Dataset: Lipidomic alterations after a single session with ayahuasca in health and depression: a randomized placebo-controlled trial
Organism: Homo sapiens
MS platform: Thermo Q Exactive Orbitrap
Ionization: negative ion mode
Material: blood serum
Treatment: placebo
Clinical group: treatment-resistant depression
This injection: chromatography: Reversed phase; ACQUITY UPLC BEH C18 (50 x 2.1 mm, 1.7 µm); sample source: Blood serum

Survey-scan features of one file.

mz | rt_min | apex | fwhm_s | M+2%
141.0112 | 7.94 | 2.6e5 | 53 | -
569.2229 | 7.94 | 1.2e5 | 19 | -
599.2152 | 7.94 | 8.4e4 | 12 | -
352.9488 | 7.94 | 8.4e4 | 26 | -
332.8839 | 7.94 | 7.5e4 | 23 | -
301.1657 | 7.95 | 9.0e4 | 34 | -
257.2125 | 7.95 | 8.3e4 | 7 | -
403.2331 | 7.95 | 8.2e4 | 7 | -
330.9474 | 7.95 | 7.9e4 | 3 | -
223.0278 | 7.95 | 7.2e4 | 18 | -
467.2865 | 7.96 | 3.1e5 | 7 | -
249.1497 | 7.96 | 1.3e5 | 13 | -
141.0611 | 7.96 | 1.3e5 | 36 | -
549.2590 | 7.96 | 1.0e5 | 20 | -
331.1764 | 7.96 | 8.9e4 | 15 | -
339.3267 | 7.96 | 7.4e4 | 10 | -
333.1554 | 7.97 | 1.0e5 | 5 | -
625.2375 | 7.97 | 9.2e4 | 16 | -
430.8354 | 7.97 | 8.7e4 | 49 | -
361.1870 | 7.97 | 8.2e4 | 7 | -
376.8913 | 7.97 | 6.9e4 | 7 | -
224.9930 | 7.99 | 1.0e5 | 7 | -
319.0338 | 7.99 | 9.1e4 | 8 | -
403.1967 | 7.99 | 7.7e4 | 17 | -
168.0302 | 8.00 | 1.5e5 | 23 | -
299.1499 | 8.00 | 1.3e5 | 27 | -
371.8683 | 8.00 | 1.2e5 | 79 | -
187.1340 | 8.00 | 9.8e4 | 107 | -
131.0615 | 8.00 | 9.1e4 | 13 | -
215.1289 | 8.01 | 1.4e5 | 99 | -
186.1136 | 8.01 | 1.3e5 | 24 | -
425.0527 | 8.01 | 1.0e5 | 5 | -
298.1565 | 8.01 | 1.0e5 | 25 | -
343.1761 | 8.01 | 9.3e4 | 30 | -
225.1136 | 8.01 | 7.6e4 | 7 | -
217.1080 | 8.02 | 1.2e5 | 14 | -
172.1062 | 8.02 | 7.9e4 | 10 | -
503.2856 | 8.02 | 7.6e4 | 5 | -
452.0732 | 8.03 | 1.4e5 | 13 | -
215.1653 | 8.03 | 9.3e4 | 6 | -
122.0329 | 8.05 | 1.2e5 | 37 | -
363.2022 | 8.05 | 1.1e5 | 5 | -
418.9135 | 8.05 | 1.0e5 | 25 | -
283.1917 | 8.05 | 1.0e5 | 5 | -
529.2690 | 8.05 | 8.0e4 | 4 | -
465.0360 | 8.06 | 1.9e5 | 9 | -
624.2360 | 8.06 | 1.6e5 | 39 | -
113.0609 | 8.06 | 1.2e5 | 27 | -
431.2280 | 8.06 | 1.2e5 | 27 | -
231.0875 | 8.06 | 1.1e5 | 10 | -
139.0070 | 8.06 | 1.1e5 | 6 | -
413.2208 | 8.06 | 1.1e5 | 4 | -
315.1812 | 8.06 | 8.6e4 | 16 | -
567.2245 | 8.07 | 2.7e5 | 28 | -
843.5906 | 8.07 | 1.7e5 | 38 | -
300.2629 | 8.07 | 1.6e5 | 9 | -
415.1977 | 8.07 | 1.1e5 | 22 | -
131.0713 | 8.07 | 1.0e5 | 10 | -
257.2397 | 8.07 | 9.3e4 | 35 | -
305.1608 | 8.07 | 7.8e4 | 4 | -
465.5692 | 8.08 | 2.0e5 | 19 | -
389.1819 | 8.08 | 1.0e5 | 26 | -
173.0455 | 8.08 | 1.0e5 | 10 | -
375.2029 | 8.08 | 1.0e5 | 12 | -
331.1767 | 8.08 | 9.0e4 | 5 | -
202.0295 | 8.10 | 1.5e5 | 6 | -
685.6004 | 8.10 | 1.5e5 | 10 | -
465.2534 | 8.10 | 1.4e5 | 8 | -
239.1289 | 8.10 | 1.4e5 | 18 | -
100.9336 | 8.10 | 1.3e5 | 13 | -
285.2073 | 8.10 | 1.2e5 | 33 | -
203.0294 | 8.10 | 1.2e5 | 4 | -
283.1553 | 8.10 | 9.5e4 | 18 | -
246.9941 | 8.10 | 8.6e4 | 14 | -
687.5421 | 8.11 | 1.1e5 | 7 | -
341.2700 | 8.11 | 9.4e4 | 10 | -
203.9826 | 8.11 | 8.9e4 | 8 | -
271.1915 | 8.11 | 7.0e4 | 7 | -
659.5501 | 8.12 | 3.3e5 | 48 | -
465.3611 | 8.12 | 1.9e5 | 6 | -
201.0769 | 8.12 | 1.3e5 | 28 | -
461.2400 | 8.12 | 1.2e5 | 10 | -
186.1136 | 8.12 | 1.1e5 | 9 | -
172.9539 | 8.12 | 9.3e4 | 5 | -
588.3070 | 8.12 | 9.2e4 | 7 | -
842.5908 | 8.13 | 2.8e5 | 35 | -
173.0819 | 8.13 | 1.3e5 | 32 | -
157.0505 | 8.13 | 1.2e5 | 11 | -
323.2206 | 8.13 | 9.6e4 | 18 | -
155.1077 | 8.13 | 8.7e4 | 27 | -
449.0990 | 8.15 | 1.3e5 | 18 | -
466.4337 | 8.15 | 1.2e5 | 12 | -
259.1188 | 8.15 | 1.2e5 | 20 | -
312.2988 | 8.15 | 1.0e5 | 10 | -
149.0608 | 8.15 | 9.4e4 | 9 | -
224.0233 | 8.15 | 9.3e4 | 7 | -
264.9462 | 8.15 | 8.9e4 | 7 | -
474.8530 | 8.16 | 1.7e5 | 8 | -
360.9771 | 8.16 | 1.5e5 | 5 | -
213.0154 | 8.16 | 1.3e5 | 23 | -
599.2156 | 8.16 | 1.3e5 | 9 | -
229.1080 | 8.16 | 1.2e5 | 8 | -
287.0447 | 8.16 | 1.2e5 | 24 | -
417.2503 | 8.16 | 1.1e5 | 12 | -
396.9836 | 8.16 | 9.6e4 | 4 | -
145.0869 | 8.16 | 8.9e4 | 7 | -
597.2179 | 8.17 | 2.0e5 | 25 | -
341.1964 | 8.17 | 1.1e5 | 11 | -
291.0077 | 8.17 | 9.1e4 | 9 | -
348.8766 | 8.17 | 7.4e4 | 9 | -
141.0111 | 8.18 | 2.7e5 | 21 | -
408.2863 | 8.18 | 1.4e5 | 18 | -
243.1602 | 8.18 | 1.1e5 | 27 | -
199.0456 | 8.19 | 1.7e5 | 48 | -
717.4624 | 8.19 | 1.2e5 | 10 | -
343.1758 | 8.19 | 1.1e5 | 13 | -
407.2937 | 8.21 | 1.6e5 | 4 | -
375.1661 | 8.21 | 1.1e5 | 8 | -
301.1657 | 8.21 | 1.1e5 | 10 | -
389.1818 | 8.21 | 1.0e5 | 6 | -
333.1555 | 8.21 | 8.1e4 | 4 | -
857.5177 | 8.22 | 1.6e5 | 4 | -
415.2327 | 8.22 | 1.6e5 | 21 | -
858.5220 | 8.22 | 1.5e5 | 3 | -
327.2541 | 8.22 | 1.3e5 | 26 | -
227.1290 | 8.22 | 1.0e5 | 26 | -
845.6116 | 8.23 | 3.1e5 | 37 | -
141.0231 | 8.23 | 2.6e5 | 4 | -
168.0198 | 8.23 | 1.4e5 | 20 | -
543.3210 | 8.23 | 1.3e5 | 18 | -
130.0954 | 8.23 | 1.0e5 | 4 | -
640.2670 | 8.23 | 8.8e4 | 5 | -
116.0799 | 8.23 | 8.5e4 | 7 | -
592.3210 | 8.23 | 8.2e4 | 4 | -
487.2096 | 8.24 | 1.4e5 | 8 | -
192.1394 | 8.24 | 1.3e5 | 12 | -
139.0230 | 8.24 | 1.3e5 | 9 | -
345.1555 | 8.24 | 1.2e5 | 31 | -
169.0171 | 8.24 | 1.2e5 | 13 | -
159.9755 | 8.24 | 1.0e5 | 10 | -
389.2187 | 8.24 | 1.0e5 | 5 | -
557.2995 | 8.24 | 1.0e5 | 7 | -
525.3088 | 8.24 | 9.9e4 | 4 | -
267.2331 | 8.25 | 1.8e5 | 39 | -
203.0295 | 8.25 | 1.5e5 | 7 | -
397.3313 | 8.25 | 1.4e5 | 10 | -
255.1239 | 8.25 | 1.0e5 | 25 | -
633.4934 | 8.25 | 1.0e5 | 9 | -
197.1183 | 8.25 | 8.6e4 | 6 | -
183.0330 | 8.27 | 1.5e5 | 22 | -
243.1238 | 8.27 | 1.4e5 | 34 | -
387.3298 | 8.27 | 1.1e5 | 11 | -
523.2358 | 8.27 | 8.3e4 | 7 | -
509.3512 | 8.28 | 2.1e5 | 5 | -
302.9990 | 8.28 | 1.4e5 | 7 | -
625.2869 | 8.28 | 1.4e5 | 10 | -
466.2650 | 8.28 | 1.3e5 | 15 | -
371.1706 | 8.28 | 1.2e5 | 5 | -
217.0869 | 8.28 | 1.2e5 | 4 | -
465.2044 | 8.28 | 1.0e5 | 6 | -
371.2083 | 8.28 | 9.5e4 | 7 | -
229.1444 | 8.29 | 1.5e5 | 17 | -
227.1654 | 8.29 | 1.4e5 | 75 | -
484.3136 | 8.29 | 1.2e5 | 7 | -
495.3178 | 8.29 | 1.1e5 | 6 | -
245.9971 | 8.29 | 1.0e5 | 6 | -
228.2050 | 8.30 | 2.1e5 | 36 | -
438.2779 | 8.30 | 1.9e5 | 21 | -
453.3945 | 8.30 | 1.2e5 | 6 | -
299.1501 | 8.32 | 1.8e5 | 4 | -
140.9722 | 8.32 | 1.6e5 | 46 | -
112.9823 | 8.32 | 1.3e5 | 8 | -
445.2429 | 8.32 | 1.0e5 | 22 | -
216.9918 | 8.33 | 3.0e5 | 13 | -
492.2468 | 8.33 | 2.8e5 | 23 | -
466.2821 | 8.33 | 2.4e5 | 7 | -
763.5878 | 8.33 | 1.9e5 | 24 | -
446.2607 | 8.33 | 1.4e5 | 13 | -
517.3013 | 8.33 | 1.3e5 | 11 | -
313.2381 | 8.33 | 1.3e5 | 7 | -
252.9783 | 8.33 | 1.2e5 | 4 | -
473.2821 | 8.33 | 1.0e5 | 4 | -
171.0663 | 8.33 | 9.6e4 | 4 | -
359.2080 | 8.33 | 9.5e4 | 8 | -
248.0799 | 8.34 | 1.6e5 | 24 | -
241.1446 | 8.34 | 1.2e5 | 10 | -
187.1340 | 8.34 | 1.1e5 | 15 | -
375.2029 | 8.34 | 9.4e4 | 7 | -
143.0211 | 8.35 | 4.0e5 | 214 | -
351.2207 | 8.35 | 1.8e5 | 25 | -
592.3214 | 8.35 | 1.7e5 | 8 | -
112.0016 | 8.35 | 1.5e5 | 75 | -
271.1190 | 8.35 | 1.5e5 | 19 | -
687.5409 | 8.35 | 1.3e5 | 10 | -
440.2504 | 8.35 | 1.3e5 | 12 | -
241.1809 | 8.35 | 1.2e5 | 52 | -
137.0246 | 8.35 | 1.1e5 | 26 | -
775.6140 | 8.36 | 4.2e5 | 3 | -
531.2850 | 8.36 | 4.0e5 | 57 | -
465.4306 | 8.36 | 3.8e5 | 23 | -
